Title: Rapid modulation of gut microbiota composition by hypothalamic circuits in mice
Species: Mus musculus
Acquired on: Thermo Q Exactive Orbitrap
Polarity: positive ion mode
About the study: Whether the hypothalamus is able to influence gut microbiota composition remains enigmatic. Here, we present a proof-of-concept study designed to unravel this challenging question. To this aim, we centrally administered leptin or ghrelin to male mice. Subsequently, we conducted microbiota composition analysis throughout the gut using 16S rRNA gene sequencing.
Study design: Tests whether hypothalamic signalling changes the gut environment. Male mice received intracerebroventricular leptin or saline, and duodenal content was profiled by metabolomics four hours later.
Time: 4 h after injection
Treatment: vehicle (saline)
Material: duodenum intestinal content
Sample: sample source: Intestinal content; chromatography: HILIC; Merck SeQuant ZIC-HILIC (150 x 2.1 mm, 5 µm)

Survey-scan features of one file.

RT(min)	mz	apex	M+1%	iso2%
9.46	164.128	9.3e5	-	-
9.46	128.082	7.2e5	-	-
9.46	334.186	5.7e5	-	-
9.46	442.265	3.9e5	-	-
9.46	111.055	3.2e5	-	-
9.46	401.239	3.2e5	-	-
9.46	477.282	3.0e5	-	-
9.46	87.044	2.8e5	-	-
9.46	130.109	1.9e5	-	-
9.46	186.112	1.8e5	-	-
9.46	217.155	1.5e5	-	-
9.46	106.052	1.4e5	-	-
9.46	142.050	1.3e5	-	-
9.46	501.303	1.2e5	-	-
9.46	553.334	1.1e5	-	-
9.46	516.302	1.1e5	-	-
9.46	171.113	1.0e5	-	-
9.46	298.148	9.6e4	-	-
9.46	172.956	8.3e4	-	-
9.52	215.139	1.6e6	11	-
9.52	456.281	1.3e6	20	-
9.52	423.260	1.1e6	18	-
9.52	147.076	9.6e5	-	-
9.52	330.202	4.1e5	-	-
9.52	272.134	3.9e5	-	-
9.52	614.351	3.7e5	-	-
9.52	88.039	3.4e5	-	-
9.52	527.318	3.4e5	-	-
9.52	391.197	3.3e5	-	-
9.52	473.271	2.7e5	-	-
9.52	461.260	2.6e5	-	-
9.52	346.197	2.6e5	-	-
9.52	373.244	2.5e5	-	-
9.52	160.097	2.3e5	-	-
9.52	129.066	1.9e5	-	-
9.52	402.234	1.9e5	-	-
9.52	407.195	1.6e5	-	-
9.52	397.244	1.6e5	-	-
9.52	174.112	1.5e5	-	-
9.52	190.107	1.4e5	-	-
9.52	70.065	1.2e5	-	-
9.52	247.111	1.1e5	-	-
9.52	312.191	1.1e5	-	-
9.52	180.102	9.8e4	-	-
9.52	131.162	7.6e4	-	-
9.52	167.082	7.4e4	-	-
9.52	152.082	7.1e4	-	-
9.52	152.107	5.6e4	-	-
9.52	68.050	4.3e4	-	-
9.57	239.052	1.6e6	-	-
9.57	543.313	7.3e5	-	-
9.57	350.171	2.5e5	-	-
9.57	142.086	2.3e5	-	-
9.57	127.086	1.5e5	-	-
9.57	782.568	1.4e5	-	-
9.57	67.029	1.1e5	-	-
9.57	130.097	6.8e4	-	-
9.57	155.081	6.4e4	-	-
9.63	73.084	1.3e6	-	-
9.63	605.329	1.1e6	42	-
9.63	159.113	7.6e5	-	-
9.63	343.197	6.7e5	-	-
9.63	403.218	5.3e5	-	-
9.63	180.149	5.3e5	-	-
9.63	416.250	5.2e5	-	-
9.63	447.223	5.0e5	46	-
9.63	136.043	3.8e5	-	-
9.63	318.165	3.7e5	-	-
9.63	447.244	3.4e5	-	-
9.63	613.355	3.2e5	-	-
9.63	630.324	2.7e5	-	-
9.63	462.236	1.8e5	-	-
9.63	322.142	1.7e5	-	-
9.63	571.344	1.4e5	-	-
9.63	598.354	1.4e5	-	-
9.63	96.081	1.3e5	-	-
9.63	101.079	1.3e5	-	-
9.63	382.196	1.3e5	-	-
9.63	83.066	1.0e5	-	-
9.63	107.060	7.0e4	-	-
9.68	357.213	1.3e6	15	-
9.68	431.250	1.1e6	19	-
9.68	276.134	5.1e5	-	-
9.68	234.153	4.0e5	-	-
9.68	644.360	3.1e5	-	-
9.68	131.089	1.9e5	-	-
9.68	703.318	1.9e5	-	-
9.68	80.049	1.8e5	-	-
9.68	488.270	1.6e5	-	-
9.68	474.255	1.5e5	-	-
9.68	217.118	1.4e5	-	-
9.68	72.078	1.2e5	-	-
9.68	294.154	1.1e5	-	-
9.68	156.138	9.5e4	-	-
9.68	344.227	9.0e4	-	-
9.68	150.077	8.1e4	-	-
9.68	123.085	8.0e4	-	-
9.68	640.365	7.8e4	-	-
9.68	169.133	7.3e4	-	-
9.68	75.100	6.8e4	-	-
